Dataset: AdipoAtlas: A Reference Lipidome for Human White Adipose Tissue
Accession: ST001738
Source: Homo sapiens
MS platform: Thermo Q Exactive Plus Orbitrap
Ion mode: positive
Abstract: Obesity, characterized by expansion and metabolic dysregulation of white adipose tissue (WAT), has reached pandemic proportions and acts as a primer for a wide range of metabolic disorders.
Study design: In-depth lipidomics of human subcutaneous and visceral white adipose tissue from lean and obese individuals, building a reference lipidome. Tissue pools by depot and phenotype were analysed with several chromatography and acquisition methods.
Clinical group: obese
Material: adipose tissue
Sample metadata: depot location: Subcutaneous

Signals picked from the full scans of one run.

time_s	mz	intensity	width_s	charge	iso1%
1432	214.095	1.7e6	15	-	-
1433	114.092	1.6e6	4	-	-
1433	103.112	5.6e5	72	-	-
1433	218.084	7.3e5	257	-	-
1434	808.738	3.7e6	8	1	53
1434	886.785	2.3e6	11	1	61
1434	839.709	2.0e6	10	1	53
1434	114.092	1.6e6	6	-	-
1434	866.728	1.4e6	8	1	28
1434	813.694	1.2e6	7	1	63
1434	891.740	9.3e5	8	1	65
1434	782.722	8.6e5	10	1	57
1434	901.725	4.9e5	8	1	63
1435	149.023	2.8e6	13	-	-
1435	212.074	2.5e6	6	-	-
1435	214.085	2.3e6	20	-	-
1436	865.725	2.6e6	8	-	-
1436	199.189	1.7e6	21	1	7
1436	881.699	6.0e5	7	1	56
1437	216.923	7.2e5	15	-	-
1437	362.926	7.3e5	17	-	-
1438	146.980	1.5e6	10	1	7
1438	226.951	3.4e6	7	-	-
1438	955.772	6.5e5	9	1	67
1439	930.759	2.4e6	7	-	-
1439	118.065	1.7e6	12	-	-
1439	951.820	1.0e6	11	1	40
1439	945.730	9.6e5	7	1	57
1439	159.030	1.3e6	4	-	-
1439	160.023	9.9e5	20	-	-
1439	430.914	6.9e5	19	1	11
1440	141.000	5.6e6	5	-	-
1440	929.756	3.8e6	7	-	-
1440	114.092	1.5e6	5	1	10
1440	950.816	1.4e6	14	-	-
1440	931.762	8.9e5	7	-	-
1440	1241.843	7.6e5	18	-	-
1441	102.092	2.4e6	7	-	-
1442	159.011	3.1e6	17	-	-
1442	102.754	4.8e5	9	-	-
1442	149.023	2.6e6	7	-	-
1442	1242.343	5.6e5	24	-	-
1443	159.030	1.2e6	12	-	-
1443	214.084	2.1e6	13	-	-
1445	146.980	1.3e6	2	-	-
1445	869.699	2.0e6	9	1	60
1445	118.065	1.5e6	3	-	-
1445	848.727	7.3e5	10	1	59
1445	921.710	4.8e5	9	1	68
1445	874.829	4.7e5	4	-	-
1447	100.087	2.1e6	8	-	-
1447	214.095	1.7e6	39	-	-
1448	215.089	2.2e6	51	-	-
1448	114.092	1.3e6	5	-	-
1449	827.709	4.4e6	10	1	48
1449	906.759	3.4e6	13	1	36
1449	549.487	1.6e6	8	1	42
1449	575.503	1.0e6	11	-	-
1449	100.088	3.5e6	6	-	-
1449	100.199	2.1e6	5	-	-
1449	121.122	1.9e6	19	-	-
1449	100.087	1.3e6	2	3	9
1449	921.731	8.8e5	22	-	-
1449	100.198	7.4e5	10	-	-
1449	843.683	6.2e5	10	-	-
1449	100.311	6.2e5	10	-	-
1449	929.835	5.5e5	13	-	-
1450	141.000	5.6e6	2	-	-
1451	102.092	3.5e6	5	-	-
1451	577.518	9.7e5	3	1	32
1451	523.472	8.9e5	9	-	-
1451	215.095	6.1e5	7	-	-
1451	145.017	5.8e5	6	-	-
1452	905.756	5.1e6	13	-	-
1452	100.199	1.9e6	5	-	-
1452	551.503	9.9e5	10	-	-
1452	576.506	4.9e5	4	-	-
1452	218.694	5.4e5	9	-	-
1453	149.023	2.0e6	5	-	-
1454	947.727	8.8e5	7	1	61
1454	801.694	7.9e5	7	1	51
1454	895.714	2.7e6	13	1	57
1454	874.829	1.1e6	3	1	58
1454	928.826	9.9e5	26	-	-
1454	601.519	6.4e5	7	1	54
1455	141.000	5.2e6	6	-	-
1455	160.023	9.6e5	9	-	-
1455	159.030	1.3e6	8	-	-
1456	177.055	2.6e6	3	-	-
1456	897.721	4.8e5	13	-	-
1456	926.816	4.3e6	19	1	69
1456	114.092	1.4e6	8	-	-
1456	145.017	8.3e5	4	-	-
1456	882.750	6.4e5	10	-	-
1457	214.084	1.9e6	10	-	-
1458	141.000	5.6e6	8	-	-
1458	159.011	3.3e6	43	-	-
1459	199.189	1.8e6	20	-	-
1460	149.023	2.6e6	8	-	-
1460	118.065	1.6e6	13	-	-
